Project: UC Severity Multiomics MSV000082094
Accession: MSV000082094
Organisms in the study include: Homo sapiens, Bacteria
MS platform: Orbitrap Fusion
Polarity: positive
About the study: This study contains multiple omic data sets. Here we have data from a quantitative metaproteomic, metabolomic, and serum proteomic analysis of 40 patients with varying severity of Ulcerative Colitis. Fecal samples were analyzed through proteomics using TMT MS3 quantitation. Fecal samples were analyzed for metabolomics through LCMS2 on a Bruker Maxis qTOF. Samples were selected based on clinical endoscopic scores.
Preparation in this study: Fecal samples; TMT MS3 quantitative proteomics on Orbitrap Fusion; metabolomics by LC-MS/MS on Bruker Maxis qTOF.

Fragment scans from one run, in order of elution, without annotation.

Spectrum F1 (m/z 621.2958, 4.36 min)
373.1726, int 999
464.2133, int 345
339.1282, int 266
465.2187, int 246
603.2770, int 192
374.1740, int 182
466.2234, int 162
496.2384, int 147
589.2974, int 114
497.2491, int 112
462.1986, int 108
467.2325, int 83
357.1407, int 81
313.1516, int 72
452.2144, int 62
604.2835, int 61
337.1205, int 57
498.2583, int 53
311.1377, int 48
421.2262, int 47
180.0985, int 43
297.1207, int 43
480.2108, int 42
299.1396, int 41
478.1992, int 41
348.2108, int 40
338.1228, int 39
372.1597, int 35
340.1292, int 34
591.3040, int 32
438.2086, int 31
298.1228, int 30
392.1996, int 29
406.2097, int 28
312.1391, int 27
479.1910, int 27

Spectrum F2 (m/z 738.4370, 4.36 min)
738.4357, int 999
180.1008, int 327
426.2417, int 295
452.1823, int 259
303.1696, int 209
317.1110, int 189
430.3300, int 179
159.0885, int 158
358.1923, int 138
301.1484, int 137
229.1186, int 109
137.0818, int 108
137.0600, int 107
206.0863, int 104
251.0884, int 98
256.0729, int 98
302.1628, int 97
219.0866, int 92
181.0998, int 91
187.1038, int 86
271.2019, int 82
463.2057, int 80
606.2393, int 79
299.1479, int 78
389.1738, int 78
315.1292, int 76
442.1368, int 74
318.1276, int 73
434.2243, int 73
435.1948, int 73
150.0695, int 72
348.1511, int 72
464.2128, int 72
448.3345, int 71
471.2798, int 71
429.3246, int 70

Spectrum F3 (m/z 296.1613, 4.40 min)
124.0755, int 999
285.1566, int 748
164.0695, int 514
110.0607, int 381
125.0825, int 355
136.0735, int 302
212.1284, int 212
180.1007, int 203
211.1206, int 199
283.1385, int 191
225.1368, int 180
271.1416, int 173
286.1612, int 168
270.1323, int 136
126.0900, int 131
269.1276, int 115
96.0822, int 101
111.0636, int 70
179.0927, int 69
284.1499, int 60
226.1424, int 54
282.1344, int 52
165.0761, int 48
80.0501, int 48
132.0801, int 42
265.1329, int 40
83.0847, int 39
267.1169, int 36
108.0809, int 34
213.1391, int 33
162.0844, int 32
253.1444, int 32
236.1380, int 31
257.1217, int 31
120.0813, int 31
148.0710, int 30

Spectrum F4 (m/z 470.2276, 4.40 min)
345.1447, int 999
346.1476, int 245
180.0989, int 201
110.0719, int 196
468.3002, int 163
156.0788, int 77
422.2942, int 73
327.1333, int 71
140.0175, int 70
126.0939, int 67
317.1504, int 63
343.1293, int 59
124.0757, int 57
197.1371, int 55
95.0867, int 55
266.1276, int 50
347.1594, int 47
284.1071, int 46
152.1367, int 44
159.1216, int 43
157.0794, int 42
344.1702, int 41
233.1158, int 40
343.1590, int 40
303.1657, int 40
182.0810, int 40
285.1431, int 39
234.0909, int 38
277.2195, int 38
323.0783, int 38
261.0413, int 37
205.0987, int 36
218.0793, int 36
287.1157, int 36
423.2970, int 36
199.1818, int 35

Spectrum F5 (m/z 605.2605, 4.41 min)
480.1766, int 999
481.1766, int 655
180.1004, int 445
462.1672, int 435
343.1610, int 284
465.2141, int 179
464.2169, int 157
303.1612, int 151
605.2579, int 148
482.1753, int 140
291.1773, int 138
169.0969, int 114
463.1775, int 109
344.1633, int 95
301.1509, int 94
330.0917, int 89
359.1550, int 85
181.0964, int 81
192.1008, int 81
419.2204, int 81
190.0911, int 66
201.1223, int 66
463.2172, int 65
84.0826, int 64
591.3192, int 62
130.0827, int 61
232.9983, int 61
373.1678, int 61
299.1361, int 60
304.1676, int 59
106.0681, int 58
213.1687, int 58
331.1026, int 58
345.1692, int 58
374.1775, int 57
360.2141, int 56

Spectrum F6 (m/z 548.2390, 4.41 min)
548.2426, int 999
424.1599, int 946
530.2327, int 682
531.2395, int 359
405.1404, int 324
180.1022, int 291
423.1461, int 281
343.1672, int 194
380.1822, int 159
406.1608, int 149
166.0914, int 136
407.1457, int 128
159.0911, int 112
321.1526, int 111
206.1162, int 108
409.1310, int 107
532.2379, int 100
425.1649, int 97
236.1445, int 95
132.0997, int 85
426.1751, int 85
173.1270, int 81
364.1416, int 80
117.0747, int 76
196.0939, int 76
378.1527, int 76
225.1103, int 76
546.2104, int 76
124.0745, int 75
224.1037, int 73
344.1702, int 71
292.2434, int 70
389.1454, int 70
386.2257, int 69
229.1487, int 68
210.0545, int 67

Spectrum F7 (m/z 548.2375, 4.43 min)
548.2334, int 999
424.1588, int 820
530.2228, int 778
406.1479, int 282
425.1615, int 231
531.2278, int 219
405.1382, int 149
180.1027, int 143
423.1536, int 122
137.0606, int 100
159.0901, int 72
426.1707, int 62
155.1114, int 60
380.1691, int 58
345.1178, int 55
365.1492, int 52
378.1507, int 52
259.0847, int 50
185.1013, int 49
343.1580, int 49
141.1030, int 49
421.2595, int 47
502.2339, int 47
407.1540, int 45
528.2094, int 45
330.1637, int 44
301.1541, int 43
202.0790, int 41
127.0348, int 41
532.2294, int 41
229.1267, int 40
381.1802, int 40
169.0477, int 39
245.0729, int 38
486.2398, int 38
151.0354, int 37

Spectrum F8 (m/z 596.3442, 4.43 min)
344.1682, int 999
345.1709, int 490
343.1621, int 445
593.3282, int 200
469.2507, int 170
468.2448, int 151
594.3331, int 150
470.2575, int 100
346.1737, int 77
471.2625, int 20

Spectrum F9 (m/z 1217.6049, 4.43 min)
591.3148, int 999
592.3193, int 362
593.3216, int 113
594.3234, int 26

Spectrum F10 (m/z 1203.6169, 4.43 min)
613.2968, int 999
591.3141, int 565
614.2981, int 359
592.3200, int 213
615.3065, int 118
593.3258, int 93
616.3071, int 52
594.3192, int 23
1203.6132, int 22
303.1759, int 21

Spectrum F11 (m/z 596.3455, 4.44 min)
344.1689, int 999
345.1717, int 522
343.1629, int 440
593.3253, int 163
469.2505, int 152
468.2447, int 131
470.2597, int 126
594.3304, int 124
346.1744, int 86
471.2640, int 31

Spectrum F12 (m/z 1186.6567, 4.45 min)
591.3158, int 999
592.3190, int 776
593.3253, int 346
594.3239, int 70
595.3302, int 31

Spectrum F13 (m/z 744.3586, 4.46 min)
180.1004, int 999
303.1684, int 911
317.1106, int 145
304.1713, int 129
181.1044, int 101
442.1954, int 82
444.2081, int 51
305.1748, int 35
305.1119, int 31
318.1186, int 31
124.0750, int 30

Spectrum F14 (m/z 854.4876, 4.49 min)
854.4917, int 999
430.3288, int 402
431.3343, int 217
591.3275, int 146
304.1700, int 92
289.1501, int 91
286.1429, int 87
431.2525, int 87
317.1190, int 84
219.1475, int 81
271.2027, int 78
313.2230, int 78
235.1054, int 77
253.2029, int 76
721.2884, int 76
408.1182, int 73
111.0463, int 72
578.4044, int 69
618.2773, int 68
106.0517, int 68
180.0828, int 65
270.0754, int 65
181.0502, int 64
743.3404, int 63
294.1453, int 62
461.2444, int 62
409.1748, int 60
419.1743, int 60
169.0969, int 59
554.3501, int 59
641.2507, int 59
433.1463, int 57
491.2787, int 57
610.7372, int 57
749.4418, int 57
818.4010, int 57

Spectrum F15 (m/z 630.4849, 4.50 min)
430.3278, int 999
431.3272, int 301
180.1051, int 130
303.1673, int 110
448.3419, int 96
201.1276, int 73
406.1968, int 69
229.1489, int 68
183.0819, int 64
599.2484, int 59
467.8964, int 58
531.3815, int 57
107.0505, int 54
325.1534, int 54
468.2526, int 53
200.1499, int 52
592.3033, int 49
158.0655, int 47
615.2520, int 47
127.0375, int 45
543.2803, int 45
215.1358, int 43
148.1129, int 42
355.2243, int 42
449.3435, int 42
194.1569, int 42
312.2243, int 41
524.2034, int 41
330.1878, int 40
263.1411, int 40
299.1036, int 40
306.1251, int 40
510.2107, int 39
628.3412, int 39
219.1464, int 39
184.1635, int 38

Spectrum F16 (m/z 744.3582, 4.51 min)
180.1005, int 999
303.1677, int 972
317.1105, int 272
304.1714, int 170
442.1936, int 150
181.1036, int 98
318.1140, int 48
124.0747, int 34
443.1993, int 33
305.1120, int 31
305.1733, int 25

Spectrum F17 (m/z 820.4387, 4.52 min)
217.1181, int 999
430.3274, int 248
448.3401, int 197
303.1699, int 150
180.0983, int 114
741.3657, int 101
591.3000, int 98
218.1208, int 90
592.3193, int 76
357.1810, int 75
412.2588, int 74
316.1750, int 72
304.1829, int 72
579.7480, int 71
359.1894, int 69
581.2212, int 69
199.1076, int 67
211.1342, int 66
549.1620, int 65
711.9084, int 65
676.3279, int 64
606.2263, int 63
608.3416, int 62
486.3260, int 61
584.3403, int 61
149.1324, int 61
344.6798, int 61
665.2950, int 60
452.2225, int 56
473.1958, int 56
638.3702, int 55
520.2816, int 53
711.7510, int 53
253.1278, int 52
351.1883, int 52
423.2575, int 52

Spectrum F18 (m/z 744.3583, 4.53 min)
180.1004, int 999
303.1678, int 825
317.1102, int 251
304.1704, int 170
442.1944, int 135
181.1038, int 101
318.1134, int 52
443.1987, int 32
124.0759, int 32
301.1511, int 31
305.1112, int 25
305.1771, int 21

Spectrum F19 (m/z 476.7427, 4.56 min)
317.1115, int 999
387.2143, int 601
318.1062, int 177
388.2213, int 145
181.0650, int 123
180.1012, int 120
303.1629, int 110
344.1733, int 105
299.0950, int 103
307.1497, int 101
116.0715, int 100
125.0832, int 98
269.1805, int 96
289.1479, int 95
181.0998, int 87
355.1494, int 84
353.1489, int 81
363.1606, int 78
188.0659, int 77
300.1419, int 74
110.0741, int 72
162.1111, int 72
166.0906, int 72
167.0343, int 70
229.1615, int 70
180.0648, int 69
354.1383, int 68
193.1049, int 66
343.1475, int 66
381.2814, int 66
138.0881, int 65
153.0944, int 64
185.0758, int 64
265.1529, int 64
416.2033, int 63
143.0865, int 62

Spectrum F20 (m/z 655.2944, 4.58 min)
359.1557, int 999
358.1478, int 493
360.1609, int 241
482.2249, int 227
345.1419, int 124
180.0974, int 101
357.1333, int 101
330.1556, int 101
361.1646, int 81
301.1576, int 78
483.2201, int 67
655.2894, int 63
468.2178, int 60
347.1501, int 60
623.3046, int 57
331.1597, int 56
361.1109, int 56
498.2154, int 55
303.1686, int 54
166.0848, int 53
605.2919, int 47
346.1414, int 47
181.1013, int 47
327.1324, int 45
466.1865, int 42
124.0744, int 38
329.1442, int 38
187.1411, int 37
457.1728, int 37
299.1355, int 36
267.1099, int 35
414.1695, int 34
484.2318, int 34
591.3019, int 33
245.0891, int 32
531.2301, int 32

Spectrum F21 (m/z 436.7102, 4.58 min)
343.1627, int 999
156.0757, int 693
344.1686, int 329
110.0715, int 225
399.2928, int 109
345.1682, int 77
180.1027, int 75
166.0868, int 65
309.0865, int 57
381.2792, int 57
271.2070, int 51
281.2121, int 51
124.0766, int 50
251.1775, int 49
127.0400, int 49
169.1026, int 49
130.0751, int 48
213.1581, int 48
428.1899, int 48
227.0972, int 47
281.0913, int 47
290.1804, int 46
123.0441, int 46
190.0952, int 46
263.0868, int 43
290.1249, int 42
422.1514, int 40
147.1199, int 39
93.0753, int 39
143.0891, int 39
194.1132, int 39
207.1070, int 38
117.0694, int 38
135.0930, int 38
295.1318, int 37
182.0814, int 36

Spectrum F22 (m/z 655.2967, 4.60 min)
359.1574, int 999
358.1512, int 552
482.2213, int 366
345.1410, int 275
468.2136, int 210
180.1035, int 175
357.1340, int 162
181.0999, int 132
343.1570, int 132
346.1437, int 127
156.0755, int 123
360.1606, int 111
605.2911, int 110
124.0775, int 101
291.1320, int 98
330.1501, int 83
464.2250, int 83
289.1528, int 81
301.1465, int 80
408.1876, int 79
454.1837, int 78
235.1017, int 77
299.0934, int 75
483.2394, int 75
530.2430, int 73
331.1595, int 72
462.1896, int 72
466.2038, int 72
299.1459, int 70
465.2309, int 70
167.0858, int 69
414.1901, int 69
305.1429, int 69
313.1393, int 65
327.1215, int 64
447.1809, int 64

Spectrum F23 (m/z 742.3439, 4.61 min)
180.0992, int 999
303.1655, int 639
301.1522, int 225
494.1838, int 204
317.1100, int 120
442.1911, int 119
617.2483, int 98
302.1536, int 79
495.2061, int 77
464.2143, int 69
493.1811, int 67
618.2609, int 67
181.1075, int 64
589.3087, int 61
466.2239, int 53
591.3201, int 48
263.1334, int 40
467.2320, int 39
740.3384, int 33
305.1076, int 32
590.2985, int 31
304.1676, int 30
444.1997, int 30
166.0822, int 29
291.1632, int 27
191.0781, int 27
126.0915, int 26
279.1249, int 26
372.1850, int 26
300.0761, int 25
425.1749, int 25
185.1247, int 24
201.1187, int 24
297.1248, int 24
434.1902, int 24
441.1748, int 24

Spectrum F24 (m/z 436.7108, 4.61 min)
343.1618, int 999
156.0771, int 725
344.1677, int 229
180.1045, int 190
166.0871, int 109
164.0730, int 108
137.0949, int 83
281.0999, int 82
110.0737, int 79
243.1134, int 72
189.1631, int 65
398.2561, int 59
263.0879, int 54
122.0311, int 53
145.1014, int 52
328.1969, int 50
288.1450, int 50
346.1724, int 50
226.1109, int 48
290.1729, int 48
320.1880, int 47
304.1795, int 46
323.1148, int 45
249.0718, int 43
355.1900, int 43
167.0734, int 42
244.1546, int 41
284.1654, int 40
167.0953, int 39
226.1396, int 39
227.1428, int 39
279.0864, int 39
183.0639, int 39
345.1768, int 39
399.2808, int 39
341.1704, int 38

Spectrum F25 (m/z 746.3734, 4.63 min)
180.1008, int 999
303.1685, int 652
181.1063, int 222
304.1687, int 170
444.2112, int 165
466.2372, int 136
317.1097, int 114
289.1523, int 97
493.1778, int 90
494.1795, int 90
442.1965, int 78
301.1477, int 68
229.1531, int 60
305.1782, int 60
464.2239, int 59
619.2664, int 58
348.1568, int 56
124.0759, int 55
591.3031, int 49
620.2610, int 49
592.3048, int 48
618.2529, int 47
468.2435, int 45
443.2048, int 45
495.1881, int 45
617.2715, int 44
590.2984, int 43
344.1701, int 40
360.1238, int 40
302.1367, int 36
136.0749, int 36
621.2927, int 34
467.2350, int 32
254.1535, int 32
287.1257, int 31
345.1342, int 31

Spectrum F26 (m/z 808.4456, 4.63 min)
808.4478, int 999
180.1017, int 99
303.1687, int 87
591.3161, int 83
430.3311, int 82
237.1475, int 74
299.0630, int 72
116.0695, int 62
209.1174, int 62
215.0593, int 62
764.4622, int 62
305.1579, int 61
253.1948, int 59
271.1078, int 53
415.3264, int 53
321.0807, int 52
350.1701, int 52
469.2638, int 52
293.1179, int 51
431.3264, int 51
302.1500, int 50
647.2638, int 49
639.1827, int 47
176.1483, int 46
234.0687, int 46
326.1018, int 46
791.3405, int 46
721.2349, int 46
355.2004, int 45
171.0593, int 44
261.2004, int 44
107.0765, int 44
679.2615, int 44
436.0264, int 43
546.1687, int 43
362.1783, int 42

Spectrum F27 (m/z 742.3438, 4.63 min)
494.1942, int 999
180.1014, int 787
617.2518, int 744
303.1679, int 718
464.2156, int 362
301.1567, int 351
618.2654, int 316
465.2238, int 310
591.3130, int 257
495.1960, int 236
317.1099, int 230
740.3102, int 214
589.2924, int 210
619.2810, int 203
442.1915, int 171
289.1539, int 154
493.1841, int 147
466.2347, int 145
493.2120, int 135
304.1735, int 134
166.0856, int 131
742.3492, int 110
343.1778, int 103
620.2922, int 101
120.0816, int 97
590.2961, int 94
328.1513, int 92
467.2390, int 91
302.1572, int 90
695.8033, int 88
468.2452, int 88
173.0894, int 83
406.1946, int 76
593.3238, int 76
215.1358, int 73
421.2276, int 73

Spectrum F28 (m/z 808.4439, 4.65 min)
808.4439, int 999
303.1682, int 143
591.3132, int 117
180.0975, int 112
448.3357, int 107
235.1102, int 99
764.4420, int 95
229.1508, int 91
330.1761, int 82
284.1323, int 75
254.1940, int 68
343.1611, int 68
120.0837, int 63
522.2371, int 56
253.1308, int 55
430.3221, int 54
157.1351, int 52
159.0954, int 52
201.1256, int 52
347.1593, int 52
233.0643, int 51
258.1077, int 51
166.0869, int 50
323.1266, int 50
465.2161, int 50
576.2136, int 49
485.0855, int 48
147.1124, int 47
276.1448, int 47
683.2462, int 47
110.1055, int 47
187.1046, int 47
272.1581, int 47
308.0413, int 47
334.1448, int 47
382.1625, int 46

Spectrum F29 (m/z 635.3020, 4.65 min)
339.1298, int 999
603.2742, int 352
371.1605, int 309
297.1165, int 305
462.1955, int 279
340.1335, int 260
478.1931, int 242
338.1200, int 218
301.1494, int 209
337.1171, int 203
604.2772, int 197
463.2027, int 158
345.1392, int 143
464.2218, int 140
180.1009, int 139
479.1932, int 128
303.1727, int 124
287.1362, int 123
146.0614, int 100
329.1406, int 95
313.1534, int 92
205.0913, int 89
480.2289, int 89
166.0518, int 85
331.1257, int 83
263.1375, int 83
591.3146, int 82
362.1271, int 80
215.1311, int 78
120.0818, int 74
166.0893, int 74
482.1769, int 74
438.1872, int 69
259.1405, int 67
444.7010, int 67
270.1096, int 64

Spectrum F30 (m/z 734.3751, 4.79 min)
303.1653, int 999
180.1002, int 904
307.1259, int 453
181.1000, int 185
304.1713, int 144
289.1544, int 143
432.2165, int 141
322.1377, int 136
301.1490, int 117
273.1606, int 88
189.1008, int 87
295.1276, int 85
250.1040, int 82
433.2169, int 79
166.0825, int 77
308.1288, int 70
137.0778, int 68
302.1599, int 68
262.1140, int 65
255.1140, int 64
110.0664, int 63
202.1068, int 63
591.3192, int 63
215.1459, int 62
197.1312, int 60
734.3838, int 60
732.3869, int 59
178.1257, int 57
222.1113, int 55
190.1268, int 54
190.0909, int 53
408.2096, int 53
468.2563, int 53
204.0900, int 51
213.1215, int 51
272.1253, int 51

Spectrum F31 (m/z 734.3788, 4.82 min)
180.1024, int 999
303.1690, int 741
307.1205, int 200
304.1686, int 187
591.3129, int 144
433.2068, int 122
181.0999, int 119
432.2136, int 114
322.1437, int 113
416.2253, int 88
513.2886, int 86
255.1291, int 83
235.1353, int 80
285.0781, int 77
136.0693, int 76
125.0784, int 75
294.0920, int 73
139.0906, int 71
262.1687, int 71
308.1325, int 70
166.0922, int 69
148.0423, int 67
111.0797, int 66
319.1188, int 66
127.0387, int 65
447.1786, int 64
371.2221, int 63
346.1702, int 62
305.1737, int 61
441.1734, int 61
192.1014, int 60
214.1810, int 60
732.3500, int 60
355.2466, int 59
464.1690, int 58
470.1983, int 58

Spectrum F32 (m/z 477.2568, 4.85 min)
345.2145, int 999
285.1951, int 595
299.1038, int 532
317.1061, int 478
184.0761, int 417
284.2037, int 415
387.2151, int 221
219.0753, int 201
346.2219, int 198
206.0670, int 173
180.1075, int 161
208.1178, int 153
327.2024, int 150
147.0538, int 149
198.0870, int 140
237.1074, int 125
125.0011, int 124
344.1639, int 124
146.0548, int 120
202.0885, int 120
236.1111, int 118
208.0777, int 115
124.0731, int 114
180.0789, int 110
311.1929, int 110
292.1726, int 109
343.1561, int 109
347.2237, int 106
224.1069, int 105
214.1224, int 102
387.1733, int 101
198.0607, int 100
282.1877, int 100
158.0616, int 98
303.1708, int 96
161.0728, int 95

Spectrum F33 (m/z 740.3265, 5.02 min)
740.3281, int 999
543.2213, int 208
450.1561, int 180
273.1578, int 137
452.1659, int 101
327.0956, int 98
451.2309, int 82
616.2534, int 79
343.1585, int 76
301.1512, int 70
303.1698, int 67
274.1570, int 66
187.1440, int 65
408.1952, int 64
324.1095, int 62
344.1662, int 61
271.1437, int 58
451.1688, int 57
208.0960, int 57
180.1018, int 55
617.2487, int 46
544.2231, int 45
385.0929, int 44
291.1667, int 41
409.1932, int 39
464.2187, int 39
615.3136, int 39
121.0344, int 36
449.1527, int 35
262.1654, int 34
432.1544, int 34
299.1482, int 33
285.1007, int 32
453.1830, int 32
544.1970, int 32
400.0757, int 32

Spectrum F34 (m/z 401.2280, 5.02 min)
180.1004, int 999
166.0846, int 665
387.2096, int 270
374.2037, int 244
303.1731, int 179
181.1022, int 141
168.0995, int 127
245.0467, int 126
124.0751, int 124
167.0919, int 105
108.0855, int 80
148.1078, int 78
130.0833, int 74
123.0415, int 71
375.2068, int 67
95.0891, int 62
192.1036, int 59
175.1436, int 58
333.2012, int 56
182.1065, int 53
342.2087, int 53
386.2087, int 53
159.1159, int 52
152.0496, int 51
204.1423, int 51
241.0620, int 50
385.1715, int 49
115.0743, int 49
172.0957, int 49
210.1506, int 49
170.1101, int 48
267.1595, int 47
383.1533, int 47
146.0988, int 46
185.1316, int 46
355.2241, int 46

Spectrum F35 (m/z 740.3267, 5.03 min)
740.3329, int 999
450.1638, int 327
543.2161, int 278
273.1580, int 193
208.0986, int 182
385.0815, int 162
452.1841, int 129
616.2476, int 128
615.2438, int 121
453.1855, int 105
303.1689, int 97
229.1473, int 96
454.1916, int 87
166.0898, int 81
451.1642, int 80
544.2205, int 78
449.1469, int 73
617.2563, int 73
418.1848, int 72
148.0739, int 69
327.0914, int 69
343.1663, int 69
201.0963, int 65
451.2296, int 65
271.1397, int 63
499.2425, int 62
291.1671, int 62
116.0732, int 61
265.1046, int 60
456.1786, int 59
101.1103, int 58
233.1734, int 56
293.1813, int 56
432.1507, int 56
174.0516, int 55
379.2903, int 55

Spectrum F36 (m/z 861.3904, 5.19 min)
591.3154, int 999
592.3185, int 356
357.2702, int 105
180.1030, int 94
303.1638, int 91
572.2723, int 83
594.3241, int 78
590.9384, int 76
654.7336, int 76
358.1785, int 72
343.1619, int 69
236.0466, int 68
299.1139, int 66
313.1500, int 66
105.0567, int 65
275.1651, int 64
542.2130, int 64
391.1621, int 61
526.1586, int 61
174.0853, int 60
258.1039, int 60
529.2780, int 60
583.2457, int 60
368.1855, int 59
593.3409, int 58
655.2989, int 58
288.1249, int 57
541.3038, int 57
250.1140, int 56
311.2383, int 56
589.2305, int 56
295.1540, int 55
358.2663, int 55
447.3023, int 55
547.2954, int 55
116.0643, int 54

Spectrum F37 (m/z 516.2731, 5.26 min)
162.1112, int 999
163.1172, int 114
313.1541, int 103
102.0921, int 82
458.2054, int 82
180.0972, int 78
142.9397, int 75
212.1630, int 66
109.0988, int 65
181.0743, int 63
164.0688, int 55
356.1646, int 54
457.2000, int 54
355.1691, int 54
85.0289, int 50
291.2359, int 50
164.1237, int 49
196.1018, int 48
179.0718, int 48
120.0514, int 46
166.0855, int 44
256.2090, int 44
140.0695, int 44
210.1412, int 43
86.0083, int 41
115.0517, int 41
187.0942, int 41
202.0426, int 40
269.1586, int 39
142.0312, int 39
264.1051, int 39
265.1482, int 38
301.1514, int 38
116.0188, int 37
156.0771, int 37
252.1291, int 37

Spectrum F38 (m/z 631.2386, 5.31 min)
345.1420, int 999
346.1447, int 235
180.0991, int 133
269.0878, int 115
327.1344, int 107
241.0911, int 90
508.2225, int 87
436.1591, int 83
166.0859, int 79
277.0467, int 74
458.2849, int 74
313.1332, int 73
205.0063, int 71
318.0436, int 69
130.0915, int 68
211.1309, int 68
498.2471, int 68
309.2400, int 66
629.2443, int 64
227.0780, int 63
530.2949, int 63
239.1118, int 62
343.1844, int 62
388.1928, int 62
370.2585, int 60
285.1193, int 59
369.1354, int 59
162.0947, int 58
431.0846, int 58
469.1221, int 58
167.0857, int 58
317.1536, int 58
223.0799, int 57
253.1347, int 57
491.1300, int 57
179.1075, int 56

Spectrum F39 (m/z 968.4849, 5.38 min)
397.2689, int 999
398.2721, int 185
357.2820, int 146
392.3134, int 92
358.2798, int 73
495.2386, int 72
393.3211, int 68
399.2744, int 56
416.2849, int 54
205.1061, int 51
359.2821, int 49
394.3124, int 40
415.2851, int 36
191.0867, int 33
591.3172, int 31
790.5654, int 30
491.2941, int 27
774.5065, int 25
496.2352, int 25
789.5717, int 23
446.1826, int 23
517.3447, int 23
337.0177, int 22
357.6522, int 22
438.2946, int 22
273.1573, int 21
249.1355, int 21
305.1900, int 21
888.5130, int 21

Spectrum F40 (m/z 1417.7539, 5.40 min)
357.2743, int 999
847.5461, int 370
358.2797, int 315
375.2857, int 256
848.5375, int 223
945.5103, int 152
865.5566, int 149
866.5646, int 148
473.2547, int 96
749.5817, int 94
199.0967, int 90
155.0679, int 80
867.5406, int 76
359.2780, int 72
946.5146, int 72
767.5803, int 59
376.2806, int 57
947.5023, int 56
376.3068, int 55
231.1202, int 54
453.3625, int 48
750.5690, int 45
829.5785, int 43
185.0887, int 43
397.2737, int 39
173.0825, int 38
727.3215, int 38
785.5967, int 37
768.5771, int 34
289.1705, int 32
797.4595, int 31
469.3555, int 31
191.0905, int 30
313.1249, int 28
850.5246, int 28
357.2083, int 28
